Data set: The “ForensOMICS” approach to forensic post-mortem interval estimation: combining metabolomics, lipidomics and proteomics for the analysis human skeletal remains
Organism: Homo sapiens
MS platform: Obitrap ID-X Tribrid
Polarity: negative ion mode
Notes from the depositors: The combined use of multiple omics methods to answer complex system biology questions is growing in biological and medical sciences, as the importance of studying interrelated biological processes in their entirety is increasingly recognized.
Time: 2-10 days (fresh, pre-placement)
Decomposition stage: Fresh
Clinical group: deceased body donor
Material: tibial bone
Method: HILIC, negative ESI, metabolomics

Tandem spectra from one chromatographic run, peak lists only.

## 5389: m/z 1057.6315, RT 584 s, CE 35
HIGH [50-100%]: m/z 174.955
MID [10-50%]: m/z 792.467 242.942 146.960
LOW [0-10%]: m/z 584.172 525.354 426.067 364.018 319.812 298.179 288.872 246.293 186.057 172.917 130.860 119.025 104.909 104.894

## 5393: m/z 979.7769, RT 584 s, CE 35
HIGH [50-100%]: m/z 933.667
MID [10-50%]: m/z 757.036 683.308 564.130 544.861 493.858 402.007 320.894 195.182 188.152 180.044 168.085 138.049 125.947
LOW [0-10%]: m/z 106.012 99.907

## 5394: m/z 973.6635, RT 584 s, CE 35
HIGH [50-100%]: m/z 795.561
MID [10-50%]: m/z 909.646 794.557 777.549 772.086 671.321 486.736 297.928 213.874 206.118 158.978 136.050

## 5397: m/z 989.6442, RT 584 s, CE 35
HIGH [50-100%]: m/z 174.955
MID [10-50%]: m/z 943.784 729.558 705.950 696.114 693.446 146.960
LOW [0-10%]: m/z 342.372 281.249 169.121 115.842 104.965

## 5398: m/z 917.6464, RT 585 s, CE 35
HIGH [50-100%]: m/z 799.667 102.956
MID [10-50%]: m/z 842.678 775.232 410.210 390.062 214.013 180.972 151.914 150.923 133.029

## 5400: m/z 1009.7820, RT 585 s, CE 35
HIGH [50-100%]: m/z 835.424 552.871 404.204 378.801 309.881 285.950 262.234 237.911 203.107 185.874 133.877 129.011 126.843 115.931 105.913 105.909

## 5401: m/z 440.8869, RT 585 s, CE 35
HIGH [50-100%]: m/z 304.912 174.955
MID [10-50%]: m/z 146.960
LOW [0-10%]: m/z 352.000 262.719 230.269 216.099 169.869

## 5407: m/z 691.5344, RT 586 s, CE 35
HIGH [50-100%]: m/z 646.610 646.531 628.520
MID [10-50%]: m/z 390.372
LOW [0-10%]: m/z 392.234 347.331

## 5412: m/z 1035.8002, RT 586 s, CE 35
HIGH [50-100%]: m/z 950.276 945.580 906.480 904.915 831.702 812.292 811.102 696.145 457.533 260.315 196.123 174.126 171.960 165.069 159.886 158.890
MID [10-50%]: m/z 104.980

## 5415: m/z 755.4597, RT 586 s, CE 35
HIGH [50-100%]: m/z 709.454 577.358
MID [10-50%]: m/z 709.654 619.407
LOW [0-10%]: m/z 742.598 621.102 505.320 458.196 328.802 301.348 299.913 262.210 237.141 172.118 150.979 142.968 140.923 126.926

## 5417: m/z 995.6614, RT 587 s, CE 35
HIGH [50-100%]: m/z 799.668 112.985
MID [10-50%]: m/z 944.481 880.991 209.978 134.003 104.937 99.926

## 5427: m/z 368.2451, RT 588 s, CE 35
HIGH [50-100%]: m/z 324.091 296.097 224.076
MID [10-50%]: m/z 238.752 219.215 179.183 174.006

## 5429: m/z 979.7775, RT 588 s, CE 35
HIGH [50-100%]: m/z 933.668
MID [10-50%]: m/z 729.484 653.978 582.957 409.505 325.392 105.059
LOW [0-10%]: m/z 109.151 107.014 105.052

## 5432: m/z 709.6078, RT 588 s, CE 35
HIGH [50-100%]: m/z 653.696 546.629 342.205 254.174 245.934 242.227 112.985

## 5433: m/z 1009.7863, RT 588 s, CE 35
HIGH [50-100%]: m/z 460.463 453.205 296.833 261.213 258.104 120.991 113.838 113.013 109.984

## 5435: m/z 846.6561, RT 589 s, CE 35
HIGH [50-100%]: m/z 846.656
MID [10-50%]: m/z 810.683
LOW [0-10%]: m/z 620.204 378.853 378.275 331.214 285.301 184.965 120.920 104.982 89.014

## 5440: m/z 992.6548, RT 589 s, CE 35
HIGH [50-100%]: m/z 972.313 715.038 112.985
MID [10-50%]: m/z 549.458 388.004 242.802 110.850 104.929

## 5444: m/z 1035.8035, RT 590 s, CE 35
HIGH [50-100%]: m/z 909.285 235.735 164.122 144.948 135.154

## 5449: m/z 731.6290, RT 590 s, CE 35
HIGH [50-100%]: m/z 685.437 553.340 463.290
MID [10-50%]: m/z 646.616 595.387 594.383 552.334 481.299 462.287 390.371 390.327 84.009
LOW [0-10%]: m/z 341.673 305.798 225.195 211.886 181.140 172.865 139.172

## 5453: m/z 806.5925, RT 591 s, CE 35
HIGH [50-100%]: m/z 628.521
MID [10-50%]: m/z 760.617 627.518 158.974 115.920 100.933
LOW [0-10%]: m/z 742.608 610.510

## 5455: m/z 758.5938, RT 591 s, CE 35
HIGH [50-100%]: m/z 110.975
MID [10-50%]: m/z 712.454 381.667 316.345
LOW [0-10%]: m/z 384.886 201.247 133.946

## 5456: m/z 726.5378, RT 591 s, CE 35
HIGH [50-100%]: m/z 112.986
MID [10-50%]: m/z 230.163 208.862 157.987 140.172 140.031

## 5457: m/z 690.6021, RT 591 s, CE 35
HIGH [50-100%]: m/z 614.586
MID [10-50%]: m/z 644.384 462.426 266.247 151.122 122.158 80.007

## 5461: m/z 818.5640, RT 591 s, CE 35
HIGH [50-100%]: m/z 102.956
MID [10-50%]: m/z 568.506 363.737 278.754 211.208 160.177 129.115 129.110 110.878 105.122 104.894 104.142 100.061 98.056 93.938

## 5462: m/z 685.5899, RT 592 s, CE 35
HIGH [50-100%]: m/z 685.588 507.318
MID [10-50%]: m/z 639.417 506.319 505.321 473.914 388.172 276.756 259.807 186.240 94.965 90.970 80.047

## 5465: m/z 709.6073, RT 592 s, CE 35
HIGH [50-100%]: m/z 455.365 355.064 322.285 273.750 88.931

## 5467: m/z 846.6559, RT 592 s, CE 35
HIGH [50-100%]: m/z 846.657
MID [10-50%]: m/z 810.682 757.512 645.066 598.730 468.313 331.175 313.998 311.342 208.759

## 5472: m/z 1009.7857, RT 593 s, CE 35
HIGH [50-100%]: m/z 675.335 332.397 283.115 281.793 248.244 237.252 220.125 196.811 173.097 164.006 160.177 145.163 134.881 123.907 106.075

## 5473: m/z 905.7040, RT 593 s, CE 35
HIGH [50-100%]: m/z 438.999 371.207 323.391 320.735 238.241 201.247 190.943 152.923 138.817 105.037
MID [10-50%]: m/z 97.879

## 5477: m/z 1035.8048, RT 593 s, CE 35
HIGH [50-100%]: m/z 173.404
LOW [0-10%]: m/z 362.919 254.126 190.407 178.766 152.288 142.768 139.777 134.304 125.322 123.210 115.328 108.339 105.508 102.655
